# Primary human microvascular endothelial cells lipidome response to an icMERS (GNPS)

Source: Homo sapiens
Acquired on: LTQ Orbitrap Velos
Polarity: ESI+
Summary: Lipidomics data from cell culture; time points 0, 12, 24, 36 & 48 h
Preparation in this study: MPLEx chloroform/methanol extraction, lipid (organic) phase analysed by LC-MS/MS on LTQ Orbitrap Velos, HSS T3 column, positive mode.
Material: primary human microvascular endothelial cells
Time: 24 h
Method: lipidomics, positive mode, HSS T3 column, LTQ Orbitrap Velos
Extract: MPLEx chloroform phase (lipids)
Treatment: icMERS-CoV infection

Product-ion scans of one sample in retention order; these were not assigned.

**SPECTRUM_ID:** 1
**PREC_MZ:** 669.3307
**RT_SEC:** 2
| ProductMz | INTENSITY |
| :--- | :--- |
| 125.995 | 207 |
| 180.950 | 279 |
| 193.067 | 255 |
| 270.131 | 233 |
| 277.259 | 710 |
| 292.745 | 218 |
| 295.256 | 7432 |
| 311.203 | 288 |
| 322.909 | 219 |
| 339.340 | 271 |
| 340.000 | 2800 |
| 370.300 | 317 |
| 437.418 | 214 |
| 461.211 | 269 |
| 484.431 | 296 |
| 549.244 | 201 |
| 552.795 | 229 |
| 561.801 | 206 |
| 571.338 | 286 |
| 595.387 | 228 |
| 599.928 | 211 |
| 606.210 | 217 |
| 607.180 | 248 |
| 611.573 | 207 |
| 625.892 | 392 |
| 633.194 | 230 |
| 650.716 | 582 |
| 652.138 | 10000 |

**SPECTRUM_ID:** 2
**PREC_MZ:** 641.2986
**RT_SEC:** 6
| ProductMz | INTENSITY |
| :--- | :--- |
| 165.193 | 656 |
| 249.175 | 760 |
| 267.277 | 10000 |
| 297.030 | 687 |
| 303.985 | 696 |
| 339.900 | 3965 |
| 366.259 | 644 |
| 415.142 | 600 |
| 426.232 | 661 |
| 435.457 | 590 |
| 438.172 | 643 |
| 483.194 | 601 |
| 491.925 | 816 |
| 505.466 | 702 |
| 539.433 | 684 |
| 541.300 | 614 |
| 546.608 | 596 |
| 554.311 | 634 |
| 565.504 | 665 |
| 570.628 | 1045 |
| 580.398 | 1290 |
| 583.834 | 649 |
| 593.479 | 962 |
| 605.476 | 1014 |
| 622.283 | 1385 |
| 623.569 | 6196 |
| 624.386 | 9580 |
| 632.974 | 667 |

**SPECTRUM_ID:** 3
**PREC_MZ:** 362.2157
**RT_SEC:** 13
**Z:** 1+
| ProductMz | INTENSITY |
| :--- | :--- |
| 97.123 | 2312 |
| 98.958 | 2267 |
| 102.888 | 1555 |
| 113.007 | 3406 |
| 115.052 | 1207 |
| 116.912 | 815 |
| 118.007 | 980 |
| 121.112 | 870 |
| 123.119 | 980 |
| 141.031 | 1243 |
| 153.044 | 1060 |
| 155.017 | 1036 |
| 156.997 | 2512 |
| 181.106 | 1805 |
| 224.987 | 831 |
| 232.239 | 2194 |
| 259.315 | 1251 |
| 260.257 | 944 |
| 276.993 | 1320 |
| 285.081 | 1116 |
| 299.017 | 2260 |
| 316.376 | 894 |
| 317.285 | 3003 |
| 320.010 | 1077 |
| 321.029 | 797 |
| 344.272 | 4258 |
| 345.192 | 10000 |
| 346.036 | 1951 |

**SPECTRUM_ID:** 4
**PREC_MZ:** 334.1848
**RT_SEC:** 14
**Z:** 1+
| ProductMz | INTENSITY |
| :--- | :--- |
| 84.938 | 2203 |
| 96.971 | 3206 |
| 101.087 | 2036 |
| 109.076 | 1337 |
| 111.040 | 6436 |
| 113.012 | 2820 |
| 115.138 | 1249 |
| 123.153 | 3005 |
| 132.075 | 1571 |
| 141.019 | 1455 |
| 155.143 | 1436 |
| 157.046 | 3494 |
| 166.991 | 2250 |
| 169.111 | 2343 |
| 171.173 | 1786 |
| 180.135 | 1462 |
| 195.161 | 1635 |
| 254.957 | 2808 |
| 263.922 | 1296 |
| 270.251 | 1271 |
| 271.195 | 1379 |
| 275.049 | 1840 |
| 289.060 | 2418 |
| 290.293 | 2932 |
| 299.027 | 6147 |
| 306.331 | 1556 |
| 316.261 | 7568 |
| 317.167 | 10000 |

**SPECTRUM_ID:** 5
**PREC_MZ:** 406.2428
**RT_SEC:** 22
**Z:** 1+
| ProductMz | INTENSITY |
| :--- | :--- |
| 97.090 | 1754 |
| 99.061 | 1451 |
| 108.993 | 1055 |
| 112.929 | 1373 |
| 123.031 | 3511 |
| 140.956 | 1426 |
| 157.096 | 1464 |
| 169.031 | 1137 |
| 171.135 | 1101 |
| 183.181 | 1105 |
| 187.133 | 1786 |
| 219.065 | 1901 |
| 234.222 | 1033 |
| 243.099 | 1204 |
| 275.167 | 1238 |
| 276.170 | 10000 |
| 289.294 | 971 |
| 309.241 | 1104 |
| 325.051 | 3350 |
| 332.093 | 2058 |
| 343.140 | 9668 |
| 346.050 | 2384 |
| 355.349 | 1506 |
| 361.197 | 6851 |
| 364.960 | 1405 |
| 371.110 | 2717 |
| 388.273 | 5391 |
| 389.155 | 6733 |

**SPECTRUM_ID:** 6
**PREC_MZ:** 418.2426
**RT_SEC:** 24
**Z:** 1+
| ProductMz | INTENSITY |
| :--- | :--- |
| 111.093 | 1576 |
| 211.088 | 1150 |
| 219.226 | 1704 |
| 221.079 | 1864 |
| 223.056 | 1405 |
| 265.013 | 1592 |
| 268.249 | 1296 |
| 275.159 | 3271 |
| 281.068 | 1521 |
| 293.161 | 1171 |
| 307.213 | 1747 |
| 310.182 | 1194 |
| 314.250 | 1252 |
| 341.207 | 1161 |
| 345.393 | 2065 |
| 347.026 | 1763 |
| 355.374 | 1381 |
| 356.291 | 8281 |
| 357.121 | 1313 |
| 359.262 | 1807 |
| 364.282 | 1324 |
| 365.361 | 1271 |
| 372.915 | 2034 |
| 374.223 | 6807 |
| 375.026 | 2422 |
| 383.750 | 1265 |
| 401.258 | 10000 |
| 402.206 | 3760 |

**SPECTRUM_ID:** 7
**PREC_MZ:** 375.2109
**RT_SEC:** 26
| ProductMz | INTENSITY |
| :--- | :--- |
| 151.922 | 2122 |
| 175.160 | 2034 |
| 181.092 | 1212 |
| 203.154 | 1266 |
| 235.258 | 1279 |
| 252.974 | 1333 |
| 260.133 | 1810 |
| 270.215 | 1320 |
| 271.309 | 1428 |
| 273.085 | 1693 |
| 291.237 | 1899 |
| 292.268 | 3457 |
| 293.164 | 9575 |
| 294.304 | 1875 |
| 296.968 | 2644 |
| 298.051 | 1599 |
| 302.280 | 3450 |
| 310.983 | 1917 |
| 312.193 | 2250 |
| 315.387 | 2942 |
| 328.989 | 2460 |
| 330.205 | 6807 |
| 331.294 | 3176 |
| 334.071 | 1516 |
| 339.959 | 2263 |
| 356.688 | 4028 |
| 357.354 | 7671 |
| 358.212 | 10000 |

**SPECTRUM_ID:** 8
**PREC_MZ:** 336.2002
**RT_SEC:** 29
| ProductMz | INTENSITY |
| :--- | :--- |
| 82.981 | 3013 |
| 99.123 | 2133 |
| 102.865 | 1099 |
| 109.120 | 1805 |
| 118.054 | 1459 |
| 159.189 | 1436 |
| 168.973 | 1459 |
| 177.027 | 1164 |
| 181.029 | 2866 |
| 197.079 | 2333 |
| 207.214 | 1160 |
| 207.997 | 1633 |
| 232.981 | 1176 |
| 238.180 | 4358 |
| 239.237 | 1278 |
| 251.245 | 1417 |
| 255.217 | 1624 |
| 268.276 | 1053 |
| 271.305 | 1840 |
| 272.986 | 2844 |
| 276.181 | 3235 |
| 279.043 | 2656 |
| 291.218 | 6484 |
| 292.349 | 1893 |
| 294.131 | 2112 |
| 301.220 | 1720 |
| 318.110 | 10000 |
| 319.052 | 5688 |

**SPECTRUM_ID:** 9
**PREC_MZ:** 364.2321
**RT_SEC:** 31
| ProductMz | INTENSITY |
| :--- | :--- |
| 97.074 | 2020 |
| 101.108 | 2773 |
| 113.023 | 4258 |
| 123.021 | 5435 |
| 152.919 | 2180 |
| 169.053 | 4614 |
| 201.132 | 1807 |
| 202.986 | 1909 |
| 219.078 | 1914 |
| 237.263 | 2197 |
| 251.199 | 3276 |
| 260.232 | 2537 |
| 274.911 | 1931 |
| 276.322 | 1973 |
| 285.150 | 3271 |
| 287.233 | 1919 |
| 292.772 | 1989 |
| 298.035 | 1628 |
| 301.099 | 4229 |
| 303.212 | 1952 |
| 304.036 | 2194 |
| 305.022 | 1841 |
| 308.160 | 2443 |
| 319.309 | 3223 |
| 320.662 | 2668 |
| 336.325 | 1782 |
| 346.172 | 10000 |
| 347.164 | 6064 |

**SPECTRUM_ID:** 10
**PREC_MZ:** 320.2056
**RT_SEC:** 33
| ProductMz | INTENSITY |
| :--- | :--- |
| 97.116 | 1360 |
| 99.114 | 1611 |
| 101.105 | 1049 |
| 113.133 | 1379 |
| 115.094 | 1174 |
| 122.976 | 1279 |
| 125.127 | 995 |
| 139.086 | 754 |
| 140.962 | 846 |
| 157.017 | 1614 |
| 167.004 | 1161 |
| 169.031 | 967 |
| 179.124 | 1101 |
| 181.131 | 1003 |
| 202.987 | 677 |
| 227.170 | 806 |
| 235.158 | 1014 |
| 242.232 | 710 |
| 243.239 | 740 |
| 245.138 | 1241 |
| 257.218 | 3186 |
| 261.172 | 1141 |
| 275.152 | 2430 |
| 277.047 | 1017 |
| 278.225 | 1107 |
| 285.208 | 3447 |
| 302.076 | 4084 |
| 303.176 | 10000 |

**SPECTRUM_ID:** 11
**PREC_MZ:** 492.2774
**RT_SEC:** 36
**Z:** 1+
| ProductMz | INTENSITY |
| :--- | :--- |
| 114.968 | 1615 |
| 123.138 | 1877 |
| 155.159 | 1855 |
| 157.157 | 1215 |
| 169.132 | 1407 |
| 181.143 | 1182 |
| 198.171 | 1432 |
| 272.096 | 1532 |
| 301.263 | 1260 |
| 313.836 | 1194 |
| 329.236 | 1599 |
| 346.379 | 1147 |
| 362.230 | 3860 |
| 388.100 | 1307 |
| 390.091 | 1147 |
| 404.340 | 1964 |
| 410.417 | 1228 |
| 415.434 | 1351 |
| 418.326 | 1116 |
| 428.723 | 1371 |
| 432.992 | 1265 |
| 447.296 | 10000 |
| 447.993 | 1370 |
| 457.229 | 3525 |
| 459.990 | 1159 |
| 472.514 | 2040 |
| 474.433 | 6611 |
| 475.274 | 1825 |

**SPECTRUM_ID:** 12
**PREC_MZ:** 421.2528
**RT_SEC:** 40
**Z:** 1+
| ProductMz | INTENSITY |
| :--- | :--- |
| 123.146 | 555 |
| 151.192 | 329 |
| 154.960 | 794 |
| 165.176 | 502 |
| 231.160 | 643 |
| 232.900 | 477 |
| 238.094 | 321 |
| 299.121 | 374 |
| 300.993 | 370 |
| 321.332 | 370 |
| 323.255 | 671 |
| 331.126 | 526 |
| 337.272 | 593 |
| 355.172 | 485 |
| 357.362 | 706 |
| 358.137 | 403 |
| 361.111 | 1053 |
| 362.247 | 544 |
| 363.148 | 338 |
| 364.257 | 326 |
| 375.391 | 811 |
| 376.272 | 10000 |
| 376.942 | 1522 |
| 385.325 | 970 |
| 386.231 | 898 |
| 392.255 | 324 |
| 403.199 | 3613 |
| 404.237 | 874 |

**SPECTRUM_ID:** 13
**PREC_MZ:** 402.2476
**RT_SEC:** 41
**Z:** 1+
| ProductMz | INTENSITY |
| :--- | :--- |
| 111.068 | 1224 |
| 150.976 | 878 |
| 160.125 | 831 |
| 197.183 | 1626 |
| 237.172 | 1595 |
| 243.156 | 1334 |
| 247.105 | 1050 |
| 249.270 | 1029 |
| 255.122 | 2246 |
| 263.327 | 1127 |
| 271.196 | 2632 |
| 287.134 | 1060 |
| 293.031 | 1030 |
| 305.230 | 1553 |
| 311.163 | 2090 |
| 312.002 | 1060 |
| 318.942 | 1024 |
| 329.159 | 1790 |
| 340.295 | 3708 |
| 343.063 | 2096 |
| 345.167 | 2141 |
| 347.124 | 1768 |
| 353.269 | 1273 |
| 358.212 | 6606 |
| 359.025 | 1476 |
| 368.270 | 1190 |
| 385.218 | 9473 |
| 386.343 | 10000 |

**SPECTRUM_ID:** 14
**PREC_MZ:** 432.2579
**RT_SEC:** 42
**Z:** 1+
| ProductMz | INTENSITY |
| :--- | :--- |
| 85.117 | 3613 |
| 105.033 | 1748 |
| 141.111 | 6655 |
| 149.101 | 1625 |
| 167.033 | 1968 |
| 169.110 | 2488 |
| 180.913 | 1709 |
| 275.099 | 6318 |
| 289.222 | 2842 |
| 293.128 | 1439 |
| 303.229 | 1672 |
| 318.721 | 1681 |
| 322.991 | 3809 |
| 333.167 | 2466 |
| 335.250 | 2466 |
| 341.146 | 2139 |
| 342.230 | 2369 |
| 345.067 | 3181 |
| 348.080 | 1493 |
| 349.195 | 2053 |
| 352.235 | 1429 |
| 370.273 | 4185 |
| 373.046 | 5132 |
| 375.366 | 1896 |
| 397.310 | 1567 |
| 398.186 | 1913 |
| 414.892 | 2357 |
| 416.344 | 10000 |

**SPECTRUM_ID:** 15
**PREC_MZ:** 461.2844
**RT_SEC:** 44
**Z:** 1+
| ProductMz | INTENSITY |
| :--- | :--- |
| 141.008 | 8389 |
| 155.144 | 1924 |
| 195.146 | 1477 |
| 234.173 | 1704 |
| 255.196 | 2268 |
| 280.129 | 2871 |
| 289.175 | 4001 |
| 314.240 | 2220 |
| 321.211 | 2244 |
| 329.271 | 2302 |
| 331.300 | 3254 |
| 341.211 | 2382 |
| 353.244 | 1512 |
| 363.027 | 1398 |
| 384.378 | 1750 |
| 387.082 | 1500 |
| 398.157 | 2109 |
| 399.256 | 2805 |
| 401.175 | 1895 |
| 402.048 | 1719 |
| 415.325 | 1736 |
| 416.152 | 2460 |
| 417.073 | 1672 |
| 425.339 | 1737 |
| 426.272 | 2427 |
| 443.357 | 6333 |
| 444.203 | 10000 |
| 452.923 | 1616 |

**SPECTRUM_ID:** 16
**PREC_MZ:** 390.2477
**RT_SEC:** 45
| ProductMz | INTENSITY |
| :--- | :--- |
| 99.090 | 1089 |
| 123.070 | 1045 |
| 127.027 | 847 |
| 156.973 | 1567 |
| 167.119 | 659 |
| 169.128 | 752 |
| 185.064 | 1025 |
| 197.156 | 716 |
| 209.146 | 1012 |
| 223.221 | 748 |
| 237.108 | 1022 |
| 244.728 | 761 |
| 247.090 | 898 |
| 255.182 | 743 |
| 260.216 | 1689 |
| 285.210 | 1088 |
| 301.341 | 1208 |
| 306.204 | 1869 |
| 309.229 | 867 |
| 313.279 | 1016 |
| 316.358 | 1459 |
| 327.203 | 3845 |
| 329.355 | 1050 |
| 330.219 | 1556 |
| 345.266 | 3857 |
| 346.059 | 1122 |
| 372.206 | 3611 |
| 373.203 | 10000 |

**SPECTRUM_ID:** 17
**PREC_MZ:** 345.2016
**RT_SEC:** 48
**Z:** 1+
| ProductMz | INTENSITY |
| :--- | :--- |
| 113.107 | 512 |
| 115.140 | 370 |
| 124.094 | 322 |
| 135.123 | 297 |
| 139.164 | 619 |
| 149.196 | 327 |
| 157.096 | 448 |
| 160.173 | 298 |
| 169.071 | 333 |
| 195.194 | 456 |
| 211.046 | 298 |
| 219.169 | 350 |
| 239.100 | 252 |
| 241.129 | 246 |
| 243.181 | 340 |
| 245.089 | 341 |
| 251.005 | 385 |
| 256.924 | 703 |
| 265.044 | 900 |
| 272.216 | 281 |
| 295.267 | 257 |
| 301.027 | 3054 |
| 302.111 | 369 |
| 305.053 | 500 |
| 311.295 | 862 |
| 318.293 | 413 |
| 328.091 | 1975 |
| 329.273 | 10000 |

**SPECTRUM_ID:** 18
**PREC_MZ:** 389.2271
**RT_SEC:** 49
| ProductMz | INTENSITY |
| :--- | :--- |
| 133.172 | 901 |
| 135.095 | 1022 |
| 136.147 | 1168 |
| 184.167 | 774 |
| 259.291 | 2561 |
| 261.036 | 777 |
| 268.208 | 841 |
| 272.921 | 1072 |
| 280.191 | 839 |
| 285.068 | 973 |
| 286.267 | 941 |
| 289.087 | 1500 |
| 291.029 | 1230 |
| 300.105 | 1107 |
| 307.016 | 1670 |
| 315.145 | 1427 |
| 326.281 | 3315 |
| 327.110 | 808 |
| 331.166 | 1214 |
| 332.259 | 1450 |
| 333.168 | 2094 |
| 345.179 | 1292 |
| 354.282 | 2803 |
| 360.392 | 793 |
| 361.229 | 1080 |
| 370.270 | 1566 |
| 371.140 | 10000 |
| 372.362 | 8877 |

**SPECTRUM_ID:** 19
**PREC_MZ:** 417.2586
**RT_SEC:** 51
| ProductMz | INTENSITY |
| :--- | :--- |
| 143.011 | 679 |
| 193.090 | 870 |
| 213.105 | 1009 |
| 217.185 | 1293 |
| 254.172 | 721 |
| 269.245 | 1804 |
| 271.260 | 688 |
| 285.224 | 1024 |
| 287.197 | 2329 |
| 313.392 | 1417 |
| 316.261 | 747 |
| 319.068 | 939 |
| 329.143 | 2542 |
| 343.297 | 2081 |
| 354.303 | 1587 |
| 357.063 | 2413 |
| 359.170 | 704 |
| 361.260 | 1511 |
| 371.342 | 1713 |
| 373.142 | 2017 |
| 376.732 | 1766 |
| 381.092 | 983 |
| 382.255 | 3496 |
| 387.142 | 826 |
| 388.252 | 1295 |
| 399.113 | 10000 |
| 400.198 | 6113 |
| 401.120 | 1671 |

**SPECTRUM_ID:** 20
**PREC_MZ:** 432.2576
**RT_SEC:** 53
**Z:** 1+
| ProductMz | INTENSITY |
| :--- | :--- |
| 109.086 | 551 |
| 113.058 | 681 |
| 127.105 | 420 |
| 143.131 | 505 |
| 157.150 | 565 |
| 169.076 | 423 |
| 171.180 | 837 |
| 188.127 | 739 |
| 211.073 | 367 |
| 213.093 | 554 |
| 225.149 | 417 |
| 260.155 | 355 |
| 301.174 | 392 |
| 302.273 | 1089 |
| 313.243 | 359 |
| 329.353 | 511 |
| 341.204 | 354 |
| 343.995 | 431 |
| 369.199 | 1406 |
| 373.065 | 381 |
| 375.176 | 371 |
| 381.398 | 582 |
| 387.218 | 2332 |
| 397.184 | 1449 |
| 414.241 | 1550 |
| 415.276 | 10000 |
| 415.980 | 488 |
| 424.490 | 436 |

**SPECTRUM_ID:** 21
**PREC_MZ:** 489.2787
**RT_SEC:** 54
| ProductMz | INTENSITY |
| :--- | :--- |
| 137.145 | 2156 |
| 153.185 | 1138 |
| 211.131 | 1927 |
| 219.185 | 1819 |
| 222.158 | 1193 |
| 242.032 | 1240 |
| 247.297 | 2590 |
| 271.305 | 1240 |
| 283.201 | 2371 |
| 303.322 | 2292 |
| 323.344 | 1427 |
| 341.186 | 1401 |
| 345.141 | 1375 |
| 359.388 | 1183 |
| 370.309 | 1642 |
| 391.183 | 1161 |
| 401.148 | 2192 |
| 415.389 | 1537 |
| 425.229 | 1136 |
| 426.320 | 1171 |
| 428.064 | 1170 |
| 444.364 | 2147 |
| 445.252 | 1945 |
| 453.230 | 2981 |
| 454.379 | 1545 |
| 470.501 | 1187 |
| 471.252 | 6079 |
| 472.237 | 10000 |

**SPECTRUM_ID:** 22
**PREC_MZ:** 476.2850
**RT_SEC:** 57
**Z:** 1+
| ProductMz | INTENSITY |
| :--- | :--- |
| 111.103 | 1233 |
| 124.118 | 1360 |
| 164.879 | 931 |
| 180.098 | 1201 |
| 247.287 | 1627 |
| 253.108 | 1163 |
| 273.297 | 1896 |
| 281.206 | 1339 |
| 283.131 | 1385 |
| 293.326 | 1661 |
| 347.341 | 2230 |
| 349.082 | 2032 |
| 375.349 | 1021 |
| 379.219 | 2896 |
| 396.450 | 1877 |
| 402.052 | 1091 |
| 403.371 | 1311 |
| 414.252 | 1614 |
| 415.233 | 1177 |
| 417.491 | 2502 |
| 419.365 | 1344 |
| 421.500 | 1168 |
| 429.038 | 1393 |
| 431.341 | 940 |
| 433.189 | 1931 |
| 436.197 | 932 |
| 459.157 | 10000 |
| 460.226 | 9526 |

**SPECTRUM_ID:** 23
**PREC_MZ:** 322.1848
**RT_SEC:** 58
| ProductMz | INTENSITY |
| :--- | :--- |
| 115.056 | 656 |
| 123.145 | 663 |
| 141.126 | 474 |
| 145.093 | 549 |
| 148.028 | 554 |
| 157.031 | 1024 |
| 165.009 | 1159 |
| 168.203 | 592 |
| 179.137 | 678 |
| 197.208 | 1028 |
| 208.200 | 914 |
| 209.105 | 852 |
| 217.132 | 756 |
| 221.140 | 583 |
| 229.205 | 512 |
| 233.120 | 828 |
| 241.100 | 1450 |
| 245.226 | 541 |
| 259.181 | 1982 |
| 263.048 | 692 |
| 265.075 | 583 |
| 274.002 | 503 |
| 277.253 | 2000 |
| 287.186 | 3362 |
| 297.199 | 504 |
| 304.132 | 6597 |
| 305.190 | 10000 |
| 314.270 | 961 |

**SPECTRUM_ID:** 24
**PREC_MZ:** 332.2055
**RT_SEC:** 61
| ProductMz | INTENSITY |
| :--- | :--- |
| 96.976 | 661 |
| 112.985 | 565 |
| 115.007 | 504 |
| 141.142 | 336 |
| 157.161 | 391 |
| 163.807 | 287 |
| 169.091 | 682 |
| 171.009 | 421 |
| 177.215 | 401 |
| 177.971 | 393 |
| 179.173 | 321 |
| 184.890 | 577 |
| 198.170 | 401 |
| 202.986 | 756 |
| 211.154 | 1121 |
| 237.163 | 641 |
| 246.280 | 373 |
| 253.965 | 346 |
| 255.058 | 1019 |
| 268.999 | 2842 |
| 269.791 | 547 |
| 287.117 | 2471 |
| 290.123 | 454 |
| 290.980 | 364 |
| 296.313 | 850 |
| 297.181 | 2125 |
| 314.124 | 1777 |
| 315.098 | 10000 |

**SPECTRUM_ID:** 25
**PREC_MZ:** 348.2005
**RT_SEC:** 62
| ProductMz | INTENSITY |
| :--- | :--- |
| 97.119 | 1279 |
| 113.147 | 5957 |
| 123.129 | 2480 |
| 153.148 | 1515 |
| 159.086 | 1760 |
| 167.061 | 1351 |
| 184.151 | 1686 |
| 191.121 | 1960 |
| 195.159 | 2094 |
| 201.109 | 1443 |
| 217.120 | 1500 |
| 225.214 | 1315 |
| 257.306 | 1157 |
| 259.038 | 1277 |
| 262.087 | 1140 |
| 262.899 | 2050 |
| 267.164 | 1436 |
| 269.279 | 1598 |
| 274.251 | 1812 |
| 285.047 | 5430 |
| 288.721 | 1279 |
| 304.777 | 1532 |
| 307.212 | 1120 |
| 313.172 | 9189 |
| 330.328 | 10000 |
| 331.144 | 9243 |
| 331.906 | 1211 |
| 345.967 | 1108 |

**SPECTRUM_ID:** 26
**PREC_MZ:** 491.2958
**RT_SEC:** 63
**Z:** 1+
| ProductMz | INTENSITY |
| :--- | :--- |
| 123.052 | 1639 |
| 140.016 | 1713 |
| 169.122 | 2185 |
| 179.128 | 1815 |
| 223.170 | 2112 |
| 227.061 | 1608 |
| 249.267 | 2864 |
| 256.224 | 1492 |
| 257.010 | 2312 |
| 286.286 | 1609 |
| 318.756 | 3862 |
| 323.318 | 1500 |
| 361.344 | 3403 |
| 371.262 | 1935 |
| 383.397 | 3147 |
| 403.021 | 2001 |
| 425.851 | 2593 |
| 427.268 | 1970 |
| 428.328 | 2405 |
| 431.022 | 1465 |
| 433.415 | 3418 |
| 445.355 | 1764 |
| 447.278 | 3564 |
| 449.116 | 2991 |
| 456.361 | 2280 |
| 472.885 | 5718 |
| 473.556 | 10000 |
| 474.391 | 8110 |

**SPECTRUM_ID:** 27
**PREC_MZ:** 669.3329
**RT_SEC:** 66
| ProductMz | INTENSITY |
| :--- | :--- |
| 251.300 | 655 |
| 277.260 | 484 |
| 283.221 | 459 |
| 293.149 | 459 |
| 295.218 | 7476 |
| 322.939 | 405 |
| 340.202 | 2220 |
| 351.158 | 1108 |
| 385.429 | 625 |
| 397.177 | 622 |
| 414.996 | 606 |
| 437.291 | 448 |
| 448.303 | 548 |
| 453.143 | 912 |
| 461.423 | 594 |
| 484.444 | 1382 |
| 525.285 | 432 |
| 541.218 | 808 |
| 544.902 | 428 |
| 553.479 | 486 |
| 555.428 | 487 |
| 558.954 | 725 |
| 597.129 | 466 |
| 607.160 | 1149 |
| 624.534 | 677 |
| 628.712 | 501 |
| 651.255 | 2386 |
| 652.283 | 10000 |

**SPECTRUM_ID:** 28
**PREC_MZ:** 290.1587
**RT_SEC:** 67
| ProductMz | INTENSITY |
| :--- | :--- |
| 121.115 | 329 |
| 127.088 | 259 |
| 169.160 | 925 |
| 185.203 | 399 |
| 203.140 | 403 |
| 215.079 | 393 |
| 227.084 | 1322 |
| 245.203 | 361 |
| 255.114 | 1525 |
| 272.214 | 707 |
| 273.146 | 10000 |

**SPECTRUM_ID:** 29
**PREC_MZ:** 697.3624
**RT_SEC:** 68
| ProductMz | INTENSITY |
| :--- | :--- |
| 277.192 | 450 |
| 295.156 | 428 |
| 304.306 | 444 |
| 305.346 | 939 |
| 307.102 | 627 |
| 323.256 | 10000 |
| 340.094 | 1482 |
| 361.027 | 487 |
| 370.338 | 503 |
| 407.963 | 475 |
| 421.150 | 585 |
| 509.176 | 701 |
| 512.557 | 2020 |
| 567.277 | 609 |
| 577.017 | 457 |
| 578.996 | 422 |
| 592.160 | 474 |
| 594.546 | 563 |
| 599.085 | 580 |
| 600.207 | 381 |
| 609.200 | 1147 |
| 610.317 | 941 |
| 623.117 | 431 |
| 638.307 | 417 |
| 639.217 | 477 |
| 653.779 | 379 |
| 679.118 | 2720 |
| 680.305 | 6226 |

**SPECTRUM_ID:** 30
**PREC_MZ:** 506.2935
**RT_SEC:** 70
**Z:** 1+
| ProductMz | INTENSITY |
| :--- | :--- |
| 113.041 | 1351 |
| 151.119 | 1964 |
| 169.117 | 1488 |
| 187.148 | 1473 |
| 241.232 | 1440 |
| 285.127 | 1450 |
| 309.302 | 1874 |
| 327.072 | 1703 |
| 333.172 | 1627 |
| 374.195 | 1932 |
| 376.201 | 3149 |
| 385.175 | 1683 |
| 386.373 | 2737 |
| 393.120 | 2654 |
| 418.137 | 1324 |
| 429.148 | 1339 |
| 431.273 | 1605 |
| 443.313 | 3921 |
| 446.337 | 1506 |
| 453.363 | 1409 |
| 455.327 | 1740 |
| 461.169 | 2086 |
| 462.403 | 1979 |
| 471.267 | 5127 |
| 487.957 | 3687 |
| 489.254 | 10000 |
| 496.928 | 1570 |
| 500.653 | 2197 |
